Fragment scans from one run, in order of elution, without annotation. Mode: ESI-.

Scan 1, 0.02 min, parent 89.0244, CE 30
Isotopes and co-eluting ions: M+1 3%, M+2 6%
strong (>30%): 89.024
medium (5-30%): 67.285 76.409
weak (<5%): 61.485

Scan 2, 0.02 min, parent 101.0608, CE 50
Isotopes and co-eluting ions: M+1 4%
strong (>30%): 100.946 101.061
medium (5-30%): 100.925

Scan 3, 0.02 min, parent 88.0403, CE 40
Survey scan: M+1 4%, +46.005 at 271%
strong (>30%): 88.040
medium (5-30%): 55.950 77.079

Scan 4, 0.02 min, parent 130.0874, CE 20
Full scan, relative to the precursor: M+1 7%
strong (>30%): 130.087
weak (<5%): 53.226 55.886 113.471

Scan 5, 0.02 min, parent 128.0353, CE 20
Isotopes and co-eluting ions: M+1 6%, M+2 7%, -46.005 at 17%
strong (>30%): 128.036
medium (5-30%): 99.994

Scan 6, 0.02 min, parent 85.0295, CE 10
strong (>30%): 85.029
medium (5-30%): 57.993 73.060

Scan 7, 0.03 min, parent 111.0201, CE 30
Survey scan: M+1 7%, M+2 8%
strong (>30%): 111.020
medium (5-30%): 68.026

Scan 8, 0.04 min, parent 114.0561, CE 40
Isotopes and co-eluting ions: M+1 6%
strong (>30%): 114.056
medium (5-30%): 75.673 97.931

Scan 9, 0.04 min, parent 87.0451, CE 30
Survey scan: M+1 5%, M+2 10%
strong (>30%): 87.045
medium (5-30%): 56.355 60.066 61.778 66.493 79.579

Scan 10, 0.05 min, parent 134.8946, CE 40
strong (>30%): 134.895
medium (5-30%): 66.010
weak (<5%): 52.933 92.026 93.021 99.926 108.032

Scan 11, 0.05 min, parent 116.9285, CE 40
strong (>30%): 90.010 100.926
medium (5-30%): 66.010 74.025

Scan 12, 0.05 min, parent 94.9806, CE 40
strong (>30%): 76.970 94.981
weak (<5%): 77.061

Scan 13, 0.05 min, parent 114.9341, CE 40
strong (>30%): 114.934
medium (5-30%): 97.931
weak (<5%): 60.663 75.310 76.421 87.335

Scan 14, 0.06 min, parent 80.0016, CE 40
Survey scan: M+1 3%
strong (>30%): 80.001
medium (5-30%): 51.579 53.123 54.115

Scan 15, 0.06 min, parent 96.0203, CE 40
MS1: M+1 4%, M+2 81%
strong (>30%): 96.020
weak (<5%): 77.970 87.864

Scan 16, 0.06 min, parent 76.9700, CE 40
strong (>30%): 76.970
medium (5-30%): 69.555

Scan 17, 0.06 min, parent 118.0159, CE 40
strong (>30%): 100.926 118.016
medium (5-30%): 74.025 90.010

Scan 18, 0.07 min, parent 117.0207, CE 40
strong (>30%): 99.926
medium (5-30%): 117.021

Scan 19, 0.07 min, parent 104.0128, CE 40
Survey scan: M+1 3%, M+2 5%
strong (>30%): 104.013
medium (5-30%): 57.582

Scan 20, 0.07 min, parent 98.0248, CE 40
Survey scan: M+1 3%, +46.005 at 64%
strong (>30%): 98.025
medium (5-30%): 53.866

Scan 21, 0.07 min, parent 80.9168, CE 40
strong (>30%): 80.917
weak (<5%): 61.999 73.064

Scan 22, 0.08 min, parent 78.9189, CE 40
strong (>30%): 78.919
medium (5-30%): 51.199 60.419 65.576 75.270

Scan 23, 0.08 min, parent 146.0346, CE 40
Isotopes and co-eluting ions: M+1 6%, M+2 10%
strong (>30%): 61.989 66.010 146.037
medium (5-30%): 92.013 118.016 119.024

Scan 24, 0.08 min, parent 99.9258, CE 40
strong (>30%): 99.926
medium (5-30%): 72.988

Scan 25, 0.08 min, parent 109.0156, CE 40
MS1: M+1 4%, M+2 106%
strong (>30%): 109.016
medium (5-30%): 59.574 59.685 63.567 63.859 74.671

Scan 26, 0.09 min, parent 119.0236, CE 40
strong (>30%): 66.010 76.970
medium (5-30%): 60.975 61.988 92.013 93.021 94.981 101.006 101.924 117.001
weak (<5%): 94.870

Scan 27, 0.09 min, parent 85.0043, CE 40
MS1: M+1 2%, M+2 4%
strong (>30%): 50.602 55.636 58.805

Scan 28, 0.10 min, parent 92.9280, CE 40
strong (>30%): 65.015 66.010 92.928
medium (5-30%): 64.007

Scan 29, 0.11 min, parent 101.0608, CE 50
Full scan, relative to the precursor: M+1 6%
strong (>30%): 101.061
medium (5-30%): 50.033 94.890

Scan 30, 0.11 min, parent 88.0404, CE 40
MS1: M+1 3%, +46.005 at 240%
strong (>30%): 88.040
medium (5-30%): 63.038 78.517 86.250

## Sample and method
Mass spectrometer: Thermo Orbitrap Exploris 120
This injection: run type: pooled QC; material: Colon; chromatography: HILIC; Premier ZHILIC column (2.1 × 100 mm, 1.7 μm)
Title: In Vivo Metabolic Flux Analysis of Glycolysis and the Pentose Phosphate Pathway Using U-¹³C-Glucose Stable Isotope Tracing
